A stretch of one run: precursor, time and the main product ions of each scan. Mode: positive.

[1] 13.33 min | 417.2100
mass | Int.
119.041 | 100
120.031 | 72
121.042 | 18
126.968 | 7
279.050 | 8
296.071 | 19
297.064 | 30
371.202 | 15
398.263 | 8
399.217 | 19

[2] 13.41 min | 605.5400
mass | Int.
247.194 | 23
265.234 | 100
267.234 | 44
304.269 | 57
321.244 | 25
352.169 | 27
494.297 | 47
531.540 | 20
587.365 | 31
588.329 | 25

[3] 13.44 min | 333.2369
mass | Int.
127.061 | 9
233.128 | 39
263.123 | 44
277.173 | 14
287.175 | 17
291.114 | 9
303.220 | 15
314.343 | 10
315.190 | 100
316.136 | 10

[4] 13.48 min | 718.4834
mass | Int.
183.998 | 100
418.280 | 13
509.918 | 8
577.537 | 79
609.821 | 12
674.011 | 37
683.441 | 10
700.491 | 15
701.491 | 79
709.983 | 58

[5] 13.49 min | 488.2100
mass | Int.
149.022 | 31
150.025 | 17
217.084 | 18
218.087 | 19
235.094 | 18
236.098 | 21
237.100 | 17
402.123 | 34
403.126 | 100
471.188 | 45

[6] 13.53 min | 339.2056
mass | Int.
239.109 | 15
253.094 | 3
265.170 | 2
269.123 | 2
277.147 | 9
279.153 | 5
283.125 | 100
295.178 | 21
303.211 | 5
321.204 | 13

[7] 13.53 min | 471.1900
mass | Int.
149.022 | 43
150.025 | 20
217.084 | 28
218.087 | 26
219.090 | 15
235.094 | 17
236.098 | 19
402.123 | 49
403.126 | 100
471.190 | 56

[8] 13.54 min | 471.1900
mass | Int.
235.040 | 15
236.026 | 16
237.031 | 10
383.093 | 21
384.097 | 77
385.093 | 100
402.147 | 6
403.097 | 10
453.279 | 8
462.394 | 14

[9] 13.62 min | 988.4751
mass | Int.
493.252 | 16
519.216 | 13
737.224 | 3
803.407 | 13
926.685 | 2
927.647 | 7
928.632 | 55
942.456 | 2
970.768 | 8
971.650 | 100

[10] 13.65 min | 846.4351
mass | Int.
415.383 | 3
628.597 | 3
659.793 | 3
661.624 | 100
707.584 | 4
728.588 | 5
801.481 | 3
811.403 | 9
828.659 | 21
829.553 | 13

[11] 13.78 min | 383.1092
mass | Int.
148.976 | 21
217.092 | 3
235.077 | 11
269.039 | 5
297.033 | 100
313.106 | 2
327.139 | 2
347.217 | 6
365.224 | 8
383.114 | 70

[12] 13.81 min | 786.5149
mass | Int.
183.988 | 11
227.147 | 21
487.323 | 1
531.333 | 1
725.476 | 1
769.473 | 100
770.248 | 3

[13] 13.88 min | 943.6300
mass | Int.
90.062 | 10
133.085 | 100
134.089 | 19
147.079 | 11
165.089 | 9
177.111 | 14
247.204 | 35
248.208 | 17
291.229 | 33
292.232 | 14

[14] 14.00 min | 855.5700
mass | Int.
291.186 | 3
335.228 | 2
353.200 | 1
397.237 | 1
793.639 | 4
794.626 | 23
795.581 | 55
837.641 | 100
838.569 | 75
839.348 | 3

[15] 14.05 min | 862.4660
mass | Int.
207.996 | 4
651.576 | 6
655.698 | 4
677.630 | 23
726.535 | 5
775.607 | 10
826.518 | 7
827.435 | 100
844.570 | 19
845.534 | 15

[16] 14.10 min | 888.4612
mass | Int.
419.206 | 9
493.281 | 100
569.299 | 8
628.625 | 3
703.394 | 44
737.337 | 33
777.442 | 76
844.002 | 3
870.687 | 4
871.472 | 26

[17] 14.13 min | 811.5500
mass | Int.
291.178 | 3
335.204 | 2
353.185 | 2
749.578 | 3
750.609 | 10
751.524 | 47
752.194 | 2
793.581 | 78
794.505 | 100
795.191 | 4

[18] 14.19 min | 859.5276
mass | Int.
184.072 | 1
859.529 | 100

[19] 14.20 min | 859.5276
mass | Int.
841.605 | 100
842.754 | 38

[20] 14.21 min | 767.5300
mass | Int.
291.219 | 2
292.210 | 1
335.256 | 2
626.595 | 2
662.515 | 2
706.588 | 4
707.558 | 18
749.611 | 49
750.518 | 100
751.232 | 4

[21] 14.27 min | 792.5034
mass | Int.
184.023 | 7
605.622 | 3
606.588 | 5
607.584 | 28
651.562 | 32
705.501 | 4
748.684 | 2
749.519 | 100
774.438 | 2
775.483 | 4

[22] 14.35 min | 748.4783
mass | Int.
184.015 | 4
364.246 | 28
385.243 | 10
390.263 | 2
563.564 | 2
661.546 | 2
705.485 | 100
706.175 | 3
730.482 | 8
731.518 | 3

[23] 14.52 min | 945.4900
mass | Int.
475.274 | 24
493.247 | 100
494.253 | 94
742.391 | 47
759.389 | 14
760.411 | 57
778.460 | 54
910.371 | 39
928.499 | 17
929.151 | 14

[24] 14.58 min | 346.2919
mass | Int.
87.053 | 100
173.029 | 2
260.256 | 44
290.115 | 3
291.106 | 4
313.193 | 23
314.215 | 63
328.180 | 16
329.163 | 4
346.291 | 13

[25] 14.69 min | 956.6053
mass | Int.
235.028 | 11
279.147 | 5
291.200 | 13
323.142 | 3
335.198 | 7
343.257 | 3
895.776 | 4
896.634 | 34
938.642 | 3
939.628 | 100

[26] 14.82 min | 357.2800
mass | Int.
227.093 | 51
228.109 | 77
339.337 | 10
340.210 | 100

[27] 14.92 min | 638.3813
mass | Int.
184.103 | 6
578.382 | 4
620.467 | 100
621.387 | 66

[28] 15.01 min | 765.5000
mass | Int.
705.492 | 100
706.515 | 1
730.444 | 15
747.886 | 4
748.503 | 80
749.195 | 3

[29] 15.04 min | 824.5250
mass | Int.
235.046 | 16
247.158 | 4
279.086 | 6
291.160 | 18
335.212 | 10
681.370 | 5
763.598 | 10
764.554 | 45
806.548 | 8
807.556 | 100

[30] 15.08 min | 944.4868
mass | Int.
493.230 | 6
569.296 | 4
623.312 | 3
643.330 | 4
759.474 | 8
777.410 | 10
815.458 | 4
909.461 | 14
927.479 | 100
928.093 | 4

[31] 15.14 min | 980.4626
mass | Int.
227.047 | 14
493.234 | 100
511.309 | 42
577.634 | 4
737.429 | 7
777.440 | 75
795.465 | 78
945.602 | 12
962.359 | 7
963.532 | 29

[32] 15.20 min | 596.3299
mass | Int.
184.033 | 100
579.273 | 1

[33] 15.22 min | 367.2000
mass | Int.
238.066 | 1
297.083 | 51
309.137 | 1
311.115 | 6
331.184 | 100
332.100 | 2
339.155 | 4
348.263 | 2
349.221 | 10
350.231 | 1

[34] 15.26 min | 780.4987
mass | Int.
235.058 | 14
247.171 | 4
279.089 | 6
291.193 | 17
323.133 | 3
335.222 | 10
637.361 | 5
719.598 | 4
720.526 | 27
763.507 | 100

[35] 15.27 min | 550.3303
mass | Int.
265.098 | 14
409.249 | 3
445.465 | 2
461.964 | 2
506.325 | 4
507.263 | 26
515.400 | 7
532.487 | 11
533.349 | 100
541.610 | 30

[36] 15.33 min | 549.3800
mass | Int.
408.315 | 1
426.284 | 2
505.250 | 3
506.234 | 24
513.403 | 1
514.347 | 24
531.405 | 7
532.364 | 100
540.932 | 8

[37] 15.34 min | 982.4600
mass | Int.
229.097 | 11
493.214 | 100
494.351 | 29
513.247 | 26
777.480 | 58
778.423 | 14
779.425 | 42
797.415 | 86
896.391 | 13
965.588 | 18

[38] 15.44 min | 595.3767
mass | Int.
184.005 | 1
459.283 | 1
535.077 | 1
536.200 | 1
539.173 | 1
565.424 | 1
577.313 | 3
578.263 | 5
586.510 | 1
595.372 | 100

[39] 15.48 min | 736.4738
mass | Int.
191.028 | 3
235.059 | 12
247.144 | 4
279.087 | 6
291.190 | 17
323.133 | 3
335.216 | 9
593.324 | 6
676.493 | 16
719.484 | 100

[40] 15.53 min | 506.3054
mass | Int.
265.176 | 8
325.049 | 3
407.132 | 4
469.358 | 2
470.299 | 2
471.273 | 1
487.380 | 2
488.416 | 12
489.336 | 100
490.131 | 2

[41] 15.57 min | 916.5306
mass | Int.
238.998 | 10
247.127 | 11
283.010 | 44
291.179 | 48
299.146 | 7
317.284 | 7
327.042 | 16
335.205 | 25
773.396 | 11
899.521 | 100

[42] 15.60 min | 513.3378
mass | Int.
119.041 | 2
128.977 | 2
183.025 | 7
201.048 | 27
255.105 | 55
313.203 | 100
401.193 | 72
459.258 | 3
495.346 | 9
496.326 | 7

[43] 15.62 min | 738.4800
mass | Int.
235.036 | 11
236.056 | 7
291.181 | 12
292.179 | 11
293.173 | 6
335.231 | 6
336.223 | 6
595.344 | 6
720.474 | 15
721.499 | 100

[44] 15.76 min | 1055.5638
mass | Int.
269.197 | 1
361.256 | 32
413.240 | 46
484.230 | 2
502.276 | 70
503.247 | 1
554.269 | 100

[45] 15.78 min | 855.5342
mass | Int.
296.124 | 25
484.369 | 38
528.367 | 48
572.405 | 35
616.444 | 41
704.518 | 100
748.542 | 26
764.520 | 57
837.568 | 26
838.550 | 24

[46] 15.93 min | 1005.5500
mass | Int.
493.371 | 17
494.283 | 29
535.364 | 16
536.291 | 26
777.460 | 28
778.446 | 100
819.551 | 17
820.468 | 71
987.643 | 14
988.567 | 41

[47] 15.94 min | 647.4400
mass | Int.
235.066 | 8
247.228 | 2
279.072 | 3
291.169 | 11
335.226 | 7
505.261 | 7
587.414 | 51
629.434 | 4
630.429 | 100
631.431 | 41

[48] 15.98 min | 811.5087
mass | Int.
296.146 | 37
340.207 | 28
440.339 | 29
484.374 | 55
515.313 | 28
528.405 | 43
572.424 | 47
660.475 | 100
720.529 | 60
794.533 | 31

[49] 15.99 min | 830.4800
mass | Int.
247.166 | 14
283.026 | 18
285.033 | 43
291.190 | 60
292.195 | 21
329.079 | 14
335.220 | 34
687.411 | 14
812.464 | 54
813.485 | 100

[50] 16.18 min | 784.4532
mass | Int.
195.019 | 12
239.003 | 13
247.189 | 18
283.057 | 71
291.216 | 77
327.075 | 24
335.234 | 40
371.097 | 10
641.311 | 28
767.482 | 100

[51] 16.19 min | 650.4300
mass | Int.
235.092 | 24
236.087 | 14
279.130 | 11
291.210 | 24
292.222 | 32
335.253 | 13
336.246 | 19
506.286 | 28
632.483 | 100
633.475 | 77

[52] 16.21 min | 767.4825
mass | Int.
296.177 | 48
340.204 | 32
440.325 | 49
471.322 | 38
484.366 | 43
528.401 | 53
616.467 | 100
633.404 | 26
676.498 | 55
750.528 | 46

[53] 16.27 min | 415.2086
mass | Int.
91.044 | 3
119.059 | 100
126.986 | 7
133.039 | 5
247.092 | 3
277.078 | 7
279.092 | 4
295.114 | 28
397.263 | 5
398.298 | 33

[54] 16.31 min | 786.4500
mass | Int.
121.064 | 8
133.085 | 4
147.079 | 5
151.014 | 21
152.018 | 4
153.011 | 53
165.090 | 6
184.072 | 100
247.204 | 16
291.229 | 17

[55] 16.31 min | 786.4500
mass | Int.
184.014 | 85
283.034 | 15
285.043 | 44
291.190 | 59
292.189 | 16
329.101 | 16
335.205 | 38
643.321 | 24
768.426 | 36
769.434 | 100

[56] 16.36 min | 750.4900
mass | Int.
273.137 | 6
313.197 | 7
314.204 | 7
474.290 | 6
475.272 | 8
514.361 | 7
515.352 | 11
715.476 | 100
732.564 | 6
733.501 | 55

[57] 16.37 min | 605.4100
mass | Int.
235.071 | 20
279.100 | 8
291.206 | 19
292.204 | 13
335.244 | 13
336.251 | 10
461.224 | 23
462.237 | 21
587.426 | 35
588.414 | 100

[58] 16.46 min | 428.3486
mass | Int.
242.998 | 15
299.001 | 100
328.265 | 14
340.982 | 14
342.093 | 6
355.165 | 94
382.190 | 42
397.257 | 19
410.228 | 40
411.199 | 42

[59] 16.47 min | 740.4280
mass | Int.
150.956 | 13
195.003 | 11
239.022 | 12
247.179 | 16
283.040 | 61
291.193 | 70
327.068 | 23
335.238 | 37
597.298 | 39
723.417 | 100

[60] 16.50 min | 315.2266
mass | Int.
117.053 | 61
133.029 | 62
165.051 | 67
177.088 | 21
187.080 | 25
209.084 | 100
227.080 | 22
245.120 | 65
259.110 | 19
297.182 | 61

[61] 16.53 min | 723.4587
mass | Int.
296.170 | 56
340.207 | 42
427.321 | 27
440.337 | 45
471.352 | 41
484.347 | 58
515.379 | 37
572.413 | 100
632.466 | 50
706.500 | 63

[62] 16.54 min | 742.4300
mass | Int.
152.960 | 13
197.077 | 9
247.144 | 13
285.042 | 45
291.175 | 60
292.220 | 9
329.075 | 14
335.194 | 34
599.257 | 30
725.440 | 100

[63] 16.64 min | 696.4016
mass | Int.
150.936 | 29
194.982 | 12
239.007 | 11
247.137 | 14
283.046 | 54
291.181 | 71
327.054 | 21
335.210 | 36
553.227 | 68
679.422 | 100

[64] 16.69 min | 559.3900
mass | Int.
415.363 | 1
416.312 | 12
417.292 | 6
418.286 | 29
499.367 | 14
503.336 | 1
541.523 | 5
542.377 | 100
543.026 | 5

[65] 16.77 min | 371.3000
mass | Int.
227.099 | 34
228.076 | 40
259.127 | 1
268.253 | 4
315.150 | 4
353.317 | 10
354.237 | 100
355.071 | 4

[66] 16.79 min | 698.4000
mass | Int.
152.949 | 23
196.965 | 8
241.003 | 9
247.162 | 9
285.040 | 39
291.178 | 53
329.081 | 15
335.224 | 30
555.252 | 48
681.402 | 100

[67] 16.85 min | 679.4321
mass | Int.
296.160 | 61
340.200 | 32
384.243 | 23
427.307 | 33
440.327 | 55
471.312 | 40
515.333 | 37
528.380 | 100
588.408 | 38
662.443 | 61

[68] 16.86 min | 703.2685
mass | Int.
149.022 | 100
159.976 | 3
184.072 | 11
199.074 | 23
217.084 | 35
235.094 | 23
297.036 | 11
383.111 | 11
401.120 | 44
516.715 | 4

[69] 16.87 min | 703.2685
mass | Int.
148.942 | 4
199.004 | 6
235.040 | 25
383.096 | 23
433.157 | 4
469.175 | 20
531.110 | 7
617.195 | 100
617.901 | 4
685.448 | 8

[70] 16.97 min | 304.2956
mass | Int.
91.034 | 11
118.144 | 6
122.013 | 76
212.195 | 78
247.088 | 6
248.087 | 8
256.229 | 100
285.119 | 11
286.210 | 62
287.134 | 18

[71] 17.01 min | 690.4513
mass | Int.
183.968 | 23
447.375 | 15
505.403 | 18
549.480 | 18
587.418 | 48
599.475 | 19
617.450 | 37
655.439 | 31
672.358 | 84
673.408 | 100

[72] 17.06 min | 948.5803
mass | Int.
273.129 | 7
313.211 | 16
473.281 | 16
513.362 | 26
601.325 | 7
673.429 | 15
713.456 | 25
801.461 | 5
913.564 | 100
931.530 | 12

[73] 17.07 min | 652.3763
mass | Int.
150.977 | 45
209.073 | 14
239.005 | 11
247.176 | 12
283.059 | 50
291.203 | 57
327.061 | 22
335.241 | 42
509.203 | 100
635.344 | 97

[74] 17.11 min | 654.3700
mass | Int.
152.970 | 35
259.135 | 32
285.059 | 48
291.212 | 67
335.227 | 46
510.250 | 56
511.225 | 100
597.365 | 31
636.401 | 71
637.362 | 93

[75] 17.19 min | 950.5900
mass | Int.
313.262 | 6
474.262 | 8
513.351 | 6
514.361 | 8
515.344 | 8
675.396 | 10
714.486 | 6
715.478 | 15
915.561 | 100
933.578 | 12

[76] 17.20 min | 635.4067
mass | Int.
296.183 | 53
340.218 | 44
427.330 | 34
441.320 | 39
471.338 | 74
484.386 | 100
544.402 | 35
559.383 | 35
617.477 | 43
618.438 | 77

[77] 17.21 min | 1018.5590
mass | Int.
265.137 | 7
493.286 | 44
549.411 | 41
628.425 | 2
777.408 | 100
778.327 | 3
793.453 | 3
833.464 | 75
1000.501 | 2
1001.536 | 40

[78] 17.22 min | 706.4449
mass | Int.
184.015 | 13
235.074 | 6
305.195 | 8
349.236 | 4
633.363 | 7
637.438 | 10
655.413 | 10
671.442 | 16
688.464 | 7
689.486 | 100

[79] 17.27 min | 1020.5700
mass | Int.
493.318 | 25
494.276 | 28
549.431 | 19
550.396 | 25
551.374 | 19
778.535 | 48
779.450 | 100
834.508 | 31
835.510 | 86
1003.608 | 70

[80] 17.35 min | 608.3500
mass | Int.
150.942 | 22
165.016 | 9
209.037 | 9
283.033 | 29
291.179 | 28
327.012 | 7
335.204 | 13
465.191 | 100
552.359 | 9
591.341 | 48

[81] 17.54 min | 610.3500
mass | Int.
121.064 | 23
147.079 | 7
151.014 | 28
152.018 | 8
153.011 | 100
165.090 | 25
197.037 | 6
209.115 | 8
247.204 | 21
291.229 | 28

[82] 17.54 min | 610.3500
mass | Int.
152.942 | 22
165.043 | 9
209.067 | 9
285.050 | 29
291.197 | 30
335.224 | 13
466.255 | 16
467.196 | 100
592.391 | 9
593.329 | 50

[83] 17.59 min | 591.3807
mass | Int.
239.163 | 20
296.219 | 52
383.291 | 19
427.305 | 53
440.370 | 100
457.318 | 18
485.392 | 29
515.367 | 55
528.418 | 23
574.416 | 72

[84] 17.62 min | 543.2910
mass | Int.
221.055 | 64
267.082 | 12
347.183 | 11
395.204 | 10
437.191 | 24
473.311 | 9
487.223 | 11
525.338 | 19
526.414 | 8
534.983 | 100

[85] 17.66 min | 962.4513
mass | Int.
227.139 | 20
475.283 | 10
569.325 | 14
741.465 | 14
759.450 | 32
795.380 | 65
877.530 | 11
927.470 | 51
944.556 | 15
945.498 | 100

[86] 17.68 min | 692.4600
mass | Int.
184.033 | 73
291.256 | 9
545.304 | 6
563.310 | 10
601.360 | 30
618.573 | 19
619.379 | 66
657.355 | 27
674.466 | 23
675.471 | 100

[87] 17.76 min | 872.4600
mass | Int.
133.064 | 11
135.079 | 100
136.083 | 31
173.095 | 14
285.146 | 26
286.150 | 24
325.177 | 28
326.181 | 32
327.184 | 12
571.291 | 10

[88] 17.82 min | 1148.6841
mass | Int.
313.199 | 16
473.264 | 14
513.330 | 25
601.326 | 9
673.393 | 20
713.459 | 34
801.438 | 11
873.514 | 25
913.584 | 30
1113.686 | 100

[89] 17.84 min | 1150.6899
mass | Int.
313.180 | 7
513.308 | 8
514.419 | 11
674.381 | 10
714.455 | 14
715.443 | 14
875.500 | 15
914.607 | 7
915.570 | 19
1115.689 | 100

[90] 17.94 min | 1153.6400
mass | Int.
641.308 | 13
681.376 | 13
695.354 | 12
735.425 | 10
841.413 | 9
881.479 | 12
895.460 | 8
935.529 | 6
1081.583 | 4
1153.640 | 100

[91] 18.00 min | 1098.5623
mass | Int.
419.217 | 12
569.422 | 11
703.356 | 100
759.551 | 3
813.447 | 9
823.257 | 3
853.337 | 10
947.476 | 9
987.582 | 83
1080.713 | 4

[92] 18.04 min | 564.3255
mass | Int.
150.973 | 14
165.056 | 4
195.004 | 3
209.084 | 8
283.036 | 10
291.193 | 7
327.081 | 3
335.226 | 6
421.165 | 100
547.275 | 29

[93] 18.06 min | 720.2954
mass | Int.
149.022 | 100
184.072 | 70
199.074 | 31
217.084 | 31
235.094 | 25
383.109 | 11
385.127 | 6
401.119 | 51
469.178 | 5
617.196 | 5

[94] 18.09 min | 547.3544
mass | Int.
378.204 | 25
383.232 | 27
396.276 | 39
399.252 | 16
413.247 | 18
424.298 | 15
441.340 | 72
471.334 | 100
484.340 | 25
530.375 | 68

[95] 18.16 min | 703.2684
mass | Int.
148.947 | 3
199.012 | 8
235.054 | 13
383.086 | 17
433.154 | 4
451.163 | 4
469.180 | 15
531.117 | 8
617.216 | 100
685.398 | 5

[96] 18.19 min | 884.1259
mass | Int.
339.964 | 12
482.095 | 2
510.089 | 100
528.066 | 8
866.963 | 11

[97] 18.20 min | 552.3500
mass | Int.
120.965 | 10
124.999 | 1
164.007 | 10
184.072 | 100
185.076 | 36
186.076 | 25
389.302 | 15
411.283 | 7
509.260 | 7
552.357 | 2

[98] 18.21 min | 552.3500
mass | Int.
163.929 | 5
184.004 | 100
185.012 | 41
185.999 | 28
411.279 | 9
429.292 | 4
496.256 | 3
509.259 | 92
534.289 | 9
552.353 | 7

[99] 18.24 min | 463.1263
mass | Int.
197.020 | 46
263.040 | 24
375.281 | 40
389.177 | 100
403.313 | 25
407.234 | 38
408.883 | 25
417.328 | 58
431.310 | 37
435.321 | 65

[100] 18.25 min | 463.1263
mass | Int.
196.989 | 30
389.191 | 93
407.221 | 92
417.283 | 64
420.308 | 24
427.260 | 42
431.383 | 45
435.307 | 45
445.292 | 100
446.252 | 36

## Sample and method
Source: Homo sapiens
Acquired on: LTQ Orbitrap Velos
Preparation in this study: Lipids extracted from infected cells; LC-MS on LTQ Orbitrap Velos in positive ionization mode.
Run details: strain: 2B4; dose: MOI 5; material: cells; method: lipidomics, positive ionization, LTQ Orbitrap Velos; time: 36 h post-infection; treatment: icSARS-CoV infection
Data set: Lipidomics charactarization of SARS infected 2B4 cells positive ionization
